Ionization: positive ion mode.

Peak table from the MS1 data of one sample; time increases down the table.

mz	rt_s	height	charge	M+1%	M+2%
619.413	855	1.5e2	-	-	-
647.398	855	1.1e2	-	-	-
858.517	855	8.8e1	-	-	-
725.455	855	6.6e1	-	-	-
533.370	855	6.4e1	-	-	-
821.465	855	6.2e1	-	-	-
347.232	855	5.9e1	-	-	-
654.396	855	4.9e1	-	-	-
646.400	855	1.4e2	-	-	-
661.396	855	1.1e2	-	-	-
689.415	855	7.8e1	-	-	-
902.484	855	6.9e1	-	-	-
951.561	855	6.8e1	-	-	-
859.478	855	6.6e1	-	-	-
343.219	855	6.6e1	-	-	-
427.195	855	5.6e1	-	-	-
829.464	856	1.2e2	-	-	-
642.440	856	7.8e1	-	-	-
621.269	856	7.7e1	-	-	-
426.194	856	6.6e1	-	-	-
804.484	856	6.1e1	-	-	-
851.421	856	1.4e2	-	-	-
651.413	856	8.3e1	-	-	-
1025.478	856	7.9e1	-	-	-
789.486	856	7.8e1	-	-	-
426.200	856	7.0e1	-	-	-
845.434	856	5.1e1	-	-	-
475.334	857	1.8e2	-	-	-
513.240	857	1.5e2	-	-	-
687.472	857	9.5e1	-	-	-
629.421	857	7.1e1	-	-	-
516.362	857	5.9e1	-	-	-
149.024	857	5.8e1	-	-	-
391.279	857	4.9e1	-	-	-
623.421	858	1.8e2	1	37	-
381.240	858	7.9e1	-	-	-
518.353	858	7.0e1	-	-	-
499.332	858	6.7e1	-	-	-
462.724	858	6.3e1	-	-	-
233.155	858	5.3e1	-	-	-
573.388	858	1.6e2	-	-	-
674.445	858	1.2e2	-	-	-
365.238	858	7.1e1	-	-	-
856.527	858	6.9e1	-	-	-
690.416	858	5.1e1	-	-	-
619.404	859	1.5e2	-	-	-
505.348	859	8.3e1	-	-	-
463.224	859	8.0e1	-	-	-
662.398	859	5.9e1	-	-	-
879.416	859	5.4e1	-	-	-
641.435	859	1.4e2	-	-	-
842.533	859	7.6e1	-	-	-
476.343	859	5.3e1	-	-	-
658.296	859	4.9e1	-	-	-
898.580	860	9.9e1	1	48	-
808.461	860	7.1e1	-	-	-
521.241	860	5.4e1	-	-	-
882.416	860	5.1e1	-	-	-
800.458	860	1.2e2	-	-	-
462.225	860	1.2e2	-	-	-
665.403	860	7.9e1	-	-	-
831.460	860	6.9e1	-	-	-
968.595	860	6.8e1	-	-	-
923.485	860	6.6e1	-	-	-
899.575	860	6.0e1	-	-	-
639.272	861	1.8e2	-	-	-
803.473	861	1.3e2	-	-	-
913.604	861	9.0e1	1	41	-
830.477	861	8.5e1	-	-	-
535.371	861	7.0e1	-	-	-
426.194	861	6.8e1	-	-	-
873.539	861	5.1e1	-	-	-
860.463	861	4.9e1	2	62	-
906.498	861	6.2e1	-	-	-
705.280	861	5.3e1	-	-	-
968.613	862	6.8e1	-	-	-
726.463	862	1.9e2	-	-	-
829.463	862	1.5e2	-	-	-
836.443	862	1.0e2	-	-	-
820.472	862	7.8e1	-	-	-
689.277	862	7.1e1	-	-	-
863.478	862	6.1e1	-	-	-
770.464	862	5.8e1	-	-	-
963.518	862	5.0e1	-	-	-
828.525	862	5.0e1	-	-	-
820.462	863	7.7e1	-	-	-
907.503	863	6.5e1	-	-	-
912.594	863	1.7e2	1	48	-
905.491	863	1.2e2	-	-	-
647.429	863	9.1e1	-	-	-
861.488	863	7.8e1	-	-	-
791.402	863	7.7e1	-	-	-
712.449	863	7.7e1	1	56	-
752.492	863	6.9e1	-	-	-
381.244	863	5.6e1	-	-	-
763.458	863	5.4e1	-	-	-
671.289	864	1.4e2	1	52	48
967.599	864	1.1e2	-	-	-
807.429	864	7.8e1	-	-	-
670.290	864	6.0e1	-	-	-
669.270	864	5.1e1	-	-	-
727.468	864	9.8e1	-	-	-
798.509	864	9.1e1	-	-	-
741.461	864	7.6e1	1	57	-
804.476	864	6.9e1	-	-	-
703.271	864	6.1e1	-	-	-
184.986	864	4.8e1	-	-	-
795.490	865	8.8e1	-	-	-
687.283	865	8.4e1	-	-	-
733.389	865	7.0e1	-	-	-
533.374	865	1.5e2	1	37	-
740.488	865	6.0e1	-	-	-
758.451	865	5.2e1	-	-	-
512.238	865	4.8e1	-	-	-
825.533	866	1.1e2	-	-	-
740.475	866	5.8e1	-	-	-
831.473	866	5.2e1	-	-	-
775.423	866	1.0e2	-	-	-
798.520	866	9.3e1	-	-	-
845.484	866	8.4e1	-	-	-
811.522	866	7.1e1	-	-	-
628.447	866	6.9e1	-	-	-
658.279	866	6.1e1	-	-	-
471.283	866	5.0e1	-	-	-
583.425	867	1.0e2	-	-	-
643.445	867	8.8e1	-	-	-
822.521	867	7.5e1	-	-	-
879.552	867	6.8e1	-	-	-
622.274	867	6.7e1	-	-	-
719.434	867	6.4e1	-	-	-
602.431	867	5.2e1	-	-	-
844.531	867	5.0e1	-	-	-
695.401	867	8.6e1	-	-	-
677.417	867	6.9e1	-	-	-
760.456	867	6.4e1	-	-	-
872.551	867	5.3e1	1	79	-
878.525	868	6.5e1	-	-	-
607.284	868	6.3e1	-	-	-
752.480	868	5.8e1	-	-	-
727.458	868	7.2e1	-	-	-
670.279	868	6.4e1	-	-	-
543.374	870	5.3e1	-	-	-
367.134	870	7.7e1	-	-	-
808.486	871	1.4e2	-	-	-
798.509	871	9.1e1	-	-	-
735.403	871	8.5e1	-	-	-
785.487	871	7.6e1	-	-	-
751.384	871	5.2e1	-	-	-
825.542	871	1.1e2	-	-	-
877.520	871	9.9e1	-	-	-
256.261	871	9.7e1	-	-	-
806.447	871	7.2e1	2	55	-
679.409	871	6.3e1	-	-	-
731.443	871	5.1e1	-	-	-
849.497	871	4.9e1	-	-	-
673.280	871	4.8e1	-	-	-
760.464	872	1.1e2	-	-	-
807.430	872	9.9e1	2	53	-
418.697	872	9.7e1	-	-	-
517.352	872	8.2e1	-	-	-
879.541	872	6.7e1	-	-	-
571.367	872	5.7e1	-	-	-
417.191	872	1.5e2	2	56	-
814.507	872	1.0e2	-	-	-
733.389	872	8.7e1	-	-	-
784.479	872	6.9e1	-	-	-
815.943	872	6.8e1	-	-	-
679.397	872	5.4e1	-	-	-
715.403	872	5.3e1	-	-	-
631.390	873	8.2e1	-	-	-
576.327	873	6.7e1	-	-	-
815.931	873	5.9e1	-	-	-
744.466	873	9.5e1	-	-	-
640.285	873	6.5e1	-	-	-
856.516	873	5.7e1	1	64	-
625.439	874	1.6e2	-	-	-
623.380	874	7.1e1	1	45	-
806.439	874	6.2e1	-	-	-
593.272	874	5.9e1	-	-	-
365.236	874	4.9e1	-	-	-
583.417	874	1.4e2	-	-	-
833.432	874	1.3e2	-	-	-
256.259	874	1.0e2	-	-	-
602.421	874	7.9e1	-	-	-
845.471	874	7.1e1	-	-	-
512.232	874	6.6e1	-	-	-
789.488	874	5.5e1	-	-	-
461.319	875	1.1e2	1	37	-
787.478	875	8.3e1	-	-	-
661.395	875	8.1e1	-	-	-
626.444	875	7.3e1	-	-	-
632.383	875	6.9e1	-	-	-
881.411	875	5.3e1	-	-	-
879.397	875	5.0e1	-	-	-
634.413	876	9.9e1	1	50	-
645.405	876	6.9e1	-	-	-
804.463	876	5.2e1	-	-	-
828.531	876	4.9e1	-	-	-
808.490	876	1.1e2	1	47	-
381.237	876	6.8e1	-	-	-
838.527	876	5.8e1	-	-	-
605.364	876	5.3e1	-	-	-
829.498	877	1.4e2	1	55	-
649.402	877	8.0e1	1	55	-
571.362	877	5.3e1	-	-	-
639.414	877	5.1e1	-	-	-
640.280	877	7.4e1	-	-	-
622.272	877	7.1e1	-	-	-
557.389	877	5.2e1	-	-	-
762.471	878	7.5e1	-	-	-
741.460	878	6.6e1	1	66	-
859.515	878	6.5e1	-	-	-
775.412	878	5.8e1	-	-	-
644.447	878	5.3e1	-	-	-
859.502	878	6.3e1	1	70	-
656.423	878	6.1e1	-	-	-
875.504	879	1.3e2	1	47	-
673.458	879	1.3e2	1	61	-
585.425	879	8.2e1	-	-	-
177.052	879	7.6e1	-	-	-
657.449	879	7.1e1	-	-	-
619.426	879	6.2e1	-	-	-
501.350	879	1.5e2	1	38	-
310.235	879	1.1e2	-	-	-
990.541	879	7.7e1	-	-	-
876.502	879	6.7e1	-	-	-
845.460	879	6.4e1	-	-	-
685.420	879	5.2e1	1	59	-
752.492	880	1.2e2	-	-	-
335.256	880	6.4e1	-	-	-
497.305	880	1.4e2	1	32	-
264.192	880	1.2e2	-	-	-
643.271	880	6.4e1	-	-	-
870.546	880	6.3e1	1	57	-
923.281	880	4.9e1	-	-	-
646.406	880	4.8e1	-	-	-
264.735	881	1.4e2	3	33	-
739.474	881	1.4e2	-	-	-
627.274	881	1.3e2	-	-	-
643.448	881	1.2e2	-	-	-
264.860	881	7.1e1	-	-	-
788.460	881	6.0e1	-	-	-
923.295	881	5.6e1	-	-	-
761.446	881	1.6e2	-	-	-
264.535	881	1.0e2	-	-	-
626.268	881	9.0e1	-	-	-
727.453	881	7.0e1	-	-	-
740.462	881	6.8e1	-	-	-
677.363	881	6.6e1	-	-	-
263.552	881	5.6e1	-	-	-
827.356	881	5.0e1	-	-	-
281.177	881	4.9e1	-	-	-
814.522	882	1.5e2	-	-	-
389.179	882	1.4e2	2	52	-
703.436	882	1.4e2	1	49	-
487.337	882	1.3e2	-	-	-
262.840	882	1.3e2	-	-	-
722.449	882	1.2e2	1	40	-
717.393	882	8.6e1	-	-	-
390.177	882	8.5e1	2	44	-
753.477	882	7.9e1	1	49	-
262.054	882	6.4e1	-	-	-
749.399	882	6.0e1	2	68	-
841.537	882	5.2e1	-	-	-
292.226	882	1.9e2	1	25	-
752.486	882	1.6e2	1	41	24
989.537	882	1.3e2	-	-	-
876.510	882	6.3e1	-	-	-
222.181	883	2.0e2	-	-	-
767.503	883	1.2e2	-	-	-
821.499	883	1.0e2	-	-	-
787.461	883	8.6e1	-	-	-
836.439	883	6.1e1	-	-	-
488.334	883	5.2e1	-	-	-
816.425	883	1.5e2	-	-	-
984.582	883	7.9e1	-	-	-
665.389	883	4.9e1	-	-	-
822.526	884	2.0e2	-	-	-
278.247	884	1.4e2	1	19	-
779.503	884	1.3e2	-	-	-
475.318	884	8.3e1	-	-	-
763.485	884	7.6e1	1	72	-
503.350	884	7.5e1	1	43	-
517.347	884	7.4e1	-	-	-
561.396	884	7.1e1	-	-	-
533.364	884	6.0e1	-	-	-
238.177	884	4.9e1	-	-	-
835.441	884	1.1e2	-	-	-
328.245	884	6.4e1	-	-	-
804.480	884	5.9e1	-	-	-
775.422	884	5.6e1	-	-	-
760.430	885	1.6e2	-	-	-
310.237	885	1.4e2	-	-	-
823.368	885	7.6e1	-	-	-
823.531	885	1.1e2	-	-	-
657.289	885	6.5e1	-	-	-
777.446	886	1.6e2	-	-	-
746.443	886	8.7e1	-	-	-
659.305	886	9.1e1	-	-	-
703.286	886	7.9e1	-	-	-
687.292	887	1.5e2	1	42	-
960.579	887	8.9e1	1	50	-
503.359	887	7.7e1	-	-	-
654.294	887	6.9e1	-	-	-
463.338	887	5.6e1	-	-	-
965.536	887	1.0e2	1	55	34
686.279	887	6.9e1	-	-	-
673.431	887	4.8e1	1	59	-
685.279	888	1.0e2	1	67	-
823.519	888	7.8e1	-	-	-
602.431	888	6.9e1	-	-	-
841.527	888	6.1e1	-	-	-
270.278	888	1.2e2	-	-	-
585.435	888	1.0e2	-	-	-
816.441	888	1.0e2	-	-	-
657.283	888	7.9e1	-	-	-
656.290	888	6.5e1	-	-	-
814.521	889	1.7e2	-	-	-
634.415	889	7.3e1	-	-	-
607.386	889	6.0e1	-	-	-
383.252	889	5.1e1	-	-	-
265.251	889	6.6e1	-	-	-
688.290	890	6.0e1	-	-	-
719.295	890	4.8e1	-	-	-
820.485	890	1.3e2	-	-	-
243.880	890	8.5e1	-	-	-
656.280	890	6.4e1	-	-	-
669.294	890	6.0e1	-	-	-
653.276	891	6.7e1	-	-	-
654.283	891	6.6e1	-	-	-
658.289	891	6.1e1	-	-	-
762.476	892	1.4e2	-	-	-
469.275	892	1.1e2	-	-	-
792.503	892	9.0e1	-	-	-
409.695	892	5.0e1	-	-	-
243.883	892	8.5e1	-	-	-
634.407	892	7.1e1	-	-	-
637.253	892	5.9e1	-	-	-
349.128	892	5.4e1	-	-	-
717.399	893	1.1e2	1	52	-
758.426	893	8.1e1	-	-	-
555.367	893	7.9e1	-	-	-
284.284	893	7.6e1	-	-	-
767.485	893	7.4e1	1	78	-
787.479	893	6.4e1	-	-	-
820.468	893	1.5e2	-	-	-
757.413	893	1.4e2	-	-	-
780.526	893	1.0e2	-	-	-
853.416	893	5.6e1	-	-	-
184.985	893	5.5e1	-	-	-
828.529	894	1.3e2	-	-	-
818.436	894	5.8e1	-	-	-
791.399	894	6.4e1	-	-	-
786.482	895	9.4e1	-	-	-
752.456	895	9.1e1	-	-	-
763.477	895	8.9e1	-	-	-
182.959	895	6.6e1	-	-	-
806.528	895	1.8e2	1	49	-
804.490	895	1.4e2	1	79	-
842.549	895	1.1e2	-	-	-
854.561	895	5.1e1	-	-	-
861.487	896	2.0e2	1	49	-
815.461	896	1.2e2	-	-	-
787.494	896	8.9e1	1	59	-
835.459	896	8.2e1	-	-	-
649.405	896	7.8e1	-	-	-
665.407	896	6.4e1	-	-	-
748.464	896	6.4e1	-	-	-
796.512	896	1.8e2	1	55	-
798.522	896	1.3e2	-	-	-
825.535	896	8.9e1	-	-	-
836.473	896	5.0e1	-	-	-
745.472	897	1.1e2	-	-	-
795.510	897	9.3e1	-	-	-
989.015	897	8.9e1	-	-	-
651.408	897	8.5e1	1	48	-
925.473	897	8.3e1	-	-	-
960.540	897	8.0e1	-	-	-
920.464	897	6.6e1	-	-	-
808.524	897	6.4e1	-	-	-
961.557	897	5.4e1	-	-	-
869.565	897	5.1e1	-	-	-
981.495	897	5.1e1	-	-	-
489.350	897	2.1e2	1	34	-
989.561	897	2.0e2	-	-	-
505.233	897	1.6e2	2	50	-
513.240	897	1.5e2	2	72	-
905.477	897	1.3e2	1	51	-
640.279	897	1.3e2	1	62	-
677.201	897	8.7e1	-	-	-
607.294	897	8.6e1	-	-	-
921.472	897	8.3e1	-	-	-
641.275	897	7.7e1	-	-	-
980.021	897	5.8e1	2	133	-
679.188	897	5.5e1	-	-	-
691.441	898	1.9e2	-	-	-
934.549	898	1.5e2	1	53	-
753.491	898	1.3e2	1	64	-
547.390	898	9.8e1	-	-	-
513.737	898	8.3e1	1	51	-
